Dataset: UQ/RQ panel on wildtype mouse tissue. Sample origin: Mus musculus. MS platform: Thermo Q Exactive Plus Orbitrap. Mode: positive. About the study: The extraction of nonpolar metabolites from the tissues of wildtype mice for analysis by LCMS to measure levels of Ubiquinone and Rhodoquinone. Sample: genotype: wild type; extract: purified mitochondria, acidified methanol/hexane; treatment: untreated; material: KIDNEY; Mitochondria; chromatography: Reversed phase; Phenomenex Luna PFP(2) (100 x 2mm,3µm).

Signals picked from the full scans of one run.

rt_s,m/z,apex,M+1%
588,885.534,9.5e4,-
588,906.466,7.5e4,-
588,896.477,6.9e4,-
588,730.559,5.6e4,-
588,916.463,5.5e4,-
588,718.560,4.3e4,-
588,790.240,3.7e4,-
588,945.494,7.9e4,-
588,851.491,6.7e4,-
588,938.462,5.9e4,-
588,797.448,9.3e4,-
588,797.595,7.4e4,-
589,862.427,1.0e5,44
589,855.403,9.3e4,-
589,946.494,4.0e4,-
589,890.612,3.7e4,-
589,859.431,1.6e5,-
589,822.458,1.1e5,-
589,842.429,7.5e4,-
589,927.517,5.3e4,-
589,968.488,5.1e4,-
589,947.495,4.7e4,-
589,886.549,4.6e4,-
589,802.460,5.5e4,-
589,907.471,6.5e4,-
589,930.616,4.8e4,-
589,860.435,1.1e5,-
589,882.478,8.8e4,-
589,921.482,6.7e4,61
589,991.413,3.9e4,-
589,858.438,1.3e5,-
589,913.575,4.5e4,-
589,934.564,5.7e4,-
589,894.469,4.6e4,-
590,890.466,9.5e4,-
590,859.551,1.2e5,64
590,939.456,9.7e4,-
590,798.557,5.8e4,-
590,755.575,3.9e4,-
590,868.454,1.0e5,-
590,861.447,1.0e5,-
590,806.447,8.5e4,-
590,926.489,4.7e4,-
590,899.466,7.9e4,-
590,933.548,7.2e4,65
590,915.462,5.7e4,-
590,908.468,5.4e4,-
590,917.463,4.7e4,-
590,886.433,3.8e4,-
590,881.460,6.0e4,-
590,852.413,5.7e4,56
590,873.478,4.7e4,-
590,964.474,3.8e4,-
590,838.420,1.2e5,-
590,885.540,1.1e5,-
590,897.476,7.1e4,-
590,806.260,4.4e4,-
590,716.536,4.0e4,-
591,880.422,1.3e5,-
591,898.466,8.9e4,-
591,906.483,6.7e4,-
591,922.499,3.6e4,-
591,931.437,6.7e4,72
591,863.440,5.2e4,-
591,873.468,5.2e4,-
591,988.465,5.1e4,-
591,847.473,4.2e4,-
591,984.454,3.8e4,-
591,854.408,1.5e5,-
591,896.463,1.0e5,-
591,989.433,4.0e4,-
591,903.574,6.8e4,-
591,798.551,6.4e4,-
591,793.004,4.0e4,-
591,741.254,3.8e4,-
591,802.459,6.1e4,-
591,930.603,5.0e4,-
591,927.516,4.6e4,-
591,924.492,4.4e4,-
591,826.463,4.3e4,-
591,962.454,4.0e4,-
591,751.406,3.6e4,-
591,831.685,5.9e4,-
591,986.453,4.6e4,-
592,859.568,1.6e5,51
592,942.488,1.3e5,-
592,922.492,4.2e4,-
592,755.568,4.0e4,-
592,872.451,9.9e4,-
592,766.250,7.9e4,-
592,967.503,6.4e4,-
592,878.427,5.9e4,-
592,803.460,5.5e4,-
592,990.462,4.3e4,-
592,839.410,8.5e4,-
592,897.467,7.5e4,-
592,848.458,7.2e4,-
592,977.447,4.8e4,-
592,893.475,4.6e4,-
592,943.499,1.2e5,-
592,872.454,9.4e4,-
592,916.466,4.3e4,-
592,796.591,1.4e5,-
592,965.495,1.1e5,-
592,855.413,8.2e4,-
592,844.446,7.9e4,-
592,930.616,5.8e4,-
592,871.463,4.2e4,-
592,818.461,4.0e4,-
592,882.496,1.1e5,-
592,890.437,1.1e5,64
592,823.459,6.7e4,-
592,799.671,6.3e4,-
592,963.488,3.7e4,-
592,945.488,6.2e4,-
592,870.466,5.0e4,-
593,947.492,3.6e4,-
593,966.491,8.0e4,-
593,748.421,7.2e4,-
593,915.445,5.5e4,-
593,950.509,3.7e4,-
593,874.472,1.2e5,-
593,726.547,5.3e4,-
593,908.483,5.3e4,-
593,913.452,7.9e4,-
593,988.464,4.4e4,-
593,938.450,1.1e5,-
593,890.463,1.0e5,-
593,873.480,4.5e4,-
593,924.492,3.8e4,-
593,845.535,3.6e4,-
593,892.467,6.8e4,-
593,891.470,6.0e4,-
593,842.452,4.6e4,-
593,915.463,4.4e4,-
594,823.627,4.8e4,-
594,878.562,4.1e4,-
594,967.485,4.6e4,-
594,973.441,4.4e4,-
594,977.446,4.1e4,-
594,880.598,3.8e4,-
594,944.505,7.0e4,-
594,873.463,5.6e4,-
594,824.451,8.4e4,-
594,854.564,4.5e4,-
594,908.484,4.4e4,-
594,971.437,3.8e4,-
594,846.459,4.2e4,-
594,803.464,4.0e4,-
594,967.497,4.5e4,-
594,915.454,3.9e4,-
594,889.443,3.7e4,-
594,783.463,3.7e4,-
594,906.606,1.5e5,-
594,991.413,4.8e4,-
594,993.413,4.5e4,-
594,844.472,5.6e4,-
594,795.455,5.5e4,-
594,843.440,5.3e4,-
594,963.478,4.2e4,-
595,822.628,1.4e5,-
595,748.249,4.9e4,-
595,878.427,4.5e4,-
595,806.262,4.3e4,-
595,858.743,4.2e4,-
595,990.464,4.1e4,-
595,858.592,5.2e4,-
595,856.580,7.1e4,-
595,838.421,8.5e4,-
595,856.606,6.1e4,-
595,947.502,4.1e4,-
595,655.564,3.7e4,-
595,852.554,4.6e4,-
595,803.466,4.3e4,-
595,984.455,4.0e4,-
595,947.484,3.8e4,-
595,802.679,9.3e4,-
595,890.602,5.2e4,-
595,846.469,4.1e4,-
595,847.464,3.7e4,-
595,794.447,8.8e4,-
595,861.551,3.8e4,-
595,849.467,5.1e4,-
595,949.511,4.6e4,-
595,921.487,4.4e4,-
595,852.411,4.0e4,-
596,831.569,7.3e4,-
596,869.466,6.1e4,-
596,844.464,6.1e4,-
596,862.417,7.3e4,-
596,839.430,4.7e4,-
596,654.549,4.1e4,-
596,891.443,6.4e4,-
596,845.534,3.8e4,-
596,824.449,8.0e4,-
596,913.584,6.9e4,-
596,726.552,6.3e4,-
596,949.502,4.2e4,-
596,863.571,4.0e4,-
596,767.255,3.9e4,-
596,908.484,6.2e4,-
596,888.434,4.5e4,-
596,916.480,4.3e4,-
596,899.733,6.0e4,-
596,803.449,5.7e4,-
596,892.483,5.6e4,-
596,907.478,4.7e4,-
596,856.603,9.0e4,-
596,963.473,3.7e4,-
596,922.501,3.6e4,-
597,869.445,7.5e4,-
597,903.599,6.9e4,-
597,854.582,5.6e4,-
597,940.473,5.5e4,-
597,945.489,5.4e4,-
597,857.592,3.6e4,-
597,881.511,9.7e4,-
597,990.467,3.6e4,-
597,728.558,7.5e4,-
597,873.476,5.1e4,-
597,967.496,4.1e4,-
597,764.407,3.8e4,-
597,852.555,5.8e4,-
597,897.481,5.3e4,-
597,799.683,5.5e4,-
597,899.480,5.2e4,-
597,766.308,7.4e4,-
597,844.478,5.1e4,-
597,907.460,4.9e4,-
597,848.624,3.7e4,-
597,890.623,7.1e4,-
597,940.458,6.0e4,-
597,878.570,5.6e4,-
597,800.664,4.2e4,-
598,927.764,7.5e4,31
598,842.453,4.2e4,-
598,925.511,7.9e4,-
598,880.602,5.3e4,-
598,854.425,5.3e4,-
598,869.446,6.5e4,-
598,848.446,7.1e4,-
598,803.463,4.8e4,-
598,873.464,4.3e4,-
598,975.430,3.9e4,-
598,925.744,3.7e4,-
598,824.468,8.9e4,-
598,774.428,4.5e4,-
598,949.513,4.3e4,-
598,930.608,1.0e5,-
598,831.584,8.7e4,-
598,898.483,4.3e4,-
598,840.444,1.4e5,-
598,945.498,5.0e4,-
599,892.460,5.4e4,-
599,897.471,5.0e4,-
599,802.457,8.5e4,-
599,907.614,7.2e4,-
599,898.462,5.7e4,-
599,903.574,6.2e4,-
599,861.550,4.1e4,-
599,748.249,4.0e4,-
599,862.440,6.6e4,-
599,939.469,6.0e4,-
599,840.429,1.2e5,-
599,903.599,6.5e4,-
599,852.569,6.2e4,-
599,806.263,4.2e4,-
599,831.443,4.1e4,-
599,853.560,4.1e4,-
599,947.497,3.6e4,-
599,824.471,6.3e4,-
599,848.464,5.6e4,-
600,860.546,1.1e5,-
600,862.410,7.9e4,-
600,890.589,5.9e4,-
600,755.558,3.8e4,-
600,927.516,6.5e4,-
600,737.577,5.7e4,-
600,889.438,4.0e4,-
600,930.620,6.9e4,-
600,868.451,9.7e4,-
600,864.425,8.4e4,-
600,740.743,5.0e4,-
600,865.451,4.8e4,-
600,874.455,6.6e4,-
600,862.433,6.6e4,72
600,779.573,8.8e4,-
600,886.547,8.0e4,-
600,879.493,6.5e4,-
601,942.507,8.3e4,-
601,966.541,1.2e5,43
601,950.530,6.2e4,-
601,727.561,6.0e4,-
601,888.433,5.8e4,-
601,871.452,4.0e4,-
601,922.534,3.6e4,-
601,824.539,9.6e4,-
601,916.526,8.1e4,75
601,869.444,6.7e4,-
601,923.728,5.3e4,-
601,938.433,5.2e4,-
601,954.474,4.8e4,-
601,946.464,4.6e4,94
601,819.504,1.2e5,-
601,968.561,9.8e4,62
601,823.651,5.4e4,-
601,878.469,1.5e5,67
601,872.536,1.4e5,50
601,896.532,1.4e5,-
601,906.511,1.2e5,-
601,870.436,7.3e4,-
601,840.419,5.8e4,-
601,921.464,4.5e4,-
601,845.534,4.3e4,-
601,965.523,1.4e5,-
601,852.449,1.1e5,-
601,898.541,7.9e4,46
601,897.552,7.8e4,-
601,930.592,5.3e4,-
601,842.447,4.3e4,-
601,914.571,4.0e4,-
601,924.554,3.9e4,-
601,663.452,3.6e4,-
601,918.549,1.2e5,52
601,852.438,7.3e4,-
601,946.448,5.4e4,-
601,920.462,4.3e4,-
601,970.561,3.9e4,-
601,930.435,3.8e4,-
601,840.584,1.3e5,43
601,927.497,1.0e5,-
601,800.547,5.7e4,-
601,956.551,5.2e4,-
601,825.535,5.1e4,-
602,932.527,1.2e5,-
602,955.528,1.0e5,-
602,886.534,8.8e4,-
602,922.723,8.7e4,-
602,992.551,4.6e4,-
602,907.524,1.5e5,-
602,754.546,1.1e5,-
602,861.536,7.9e4,-
602,802.689,6.7e4,-
602,854.572,1.6e5,50
602,913.596,8.3e4,-
602,890.617,6.7e4,-
602,755.551,6.5e4,-
602,870.451,5.0e4,-
602,935.559,9.6e4,-
602,800.541,5.5e4,54
602,956.519,3.8e4,89
602,861.543,7.5e4,-
602,890.450,4.9e4,-
602,939.463,4.0e4,-
602,923.726,4.3e4,-
603,819.626,1.2e5,-
603,852.572,8.2e4,-
603,826.582,5.7e4,-
603,907.603,9.2e4,-
603,874.709,7.6e4,-
603,908.490,6.6e4,-
603,926.554,6.1e4,-
603,841.589,4.6e4,-
603,860.526,1.2e5,-
603,949.521,6.7e4,-
603,899.737,5.5e4,-
603,827.573,3.7e4,-
603,877.566,1.4e5,-
603,947.499,4.3e4,-
603,870.446,4.2e4,-
603,938.450,3.8e4,-
603,922.498,3.7e4,-
603,802.462,8.0e4,-
603,923.508,3.6e4,-
603,848.571,1.2e5,52
603,631.558,6.4e4,-
603,824.572,8.9e4,-
603,921.483,5.5e4,-
604,778.472,1.3e5,57
604,925.517,1.2e5,-
604,927.534,8.4e4,-
604,926.535,7.4e4,-
604,878.578,7.3e4,-
604,803.453,7.0e4,-
604,927.739,6.2e4,-
604,897.484,5.6e4,-
604,826.466,4.3e4,-
604,955.525,3.7e4,-
604,874.465,9.7e4,-
604,923.494,4.0e4,-
604,863.571,4.3e4,-
604,907.633,9.4e4,-
604,800.540,3.9e4,-
604,851.486,5.8e4,-
604,944.489,4.6e4,-
604,896.473,4.3e4,-
604,865.618,3.6e4,-
604,868.453,6.6e4,-
605,803.476,6.7e4,-
605,865.451,4.6e4,-
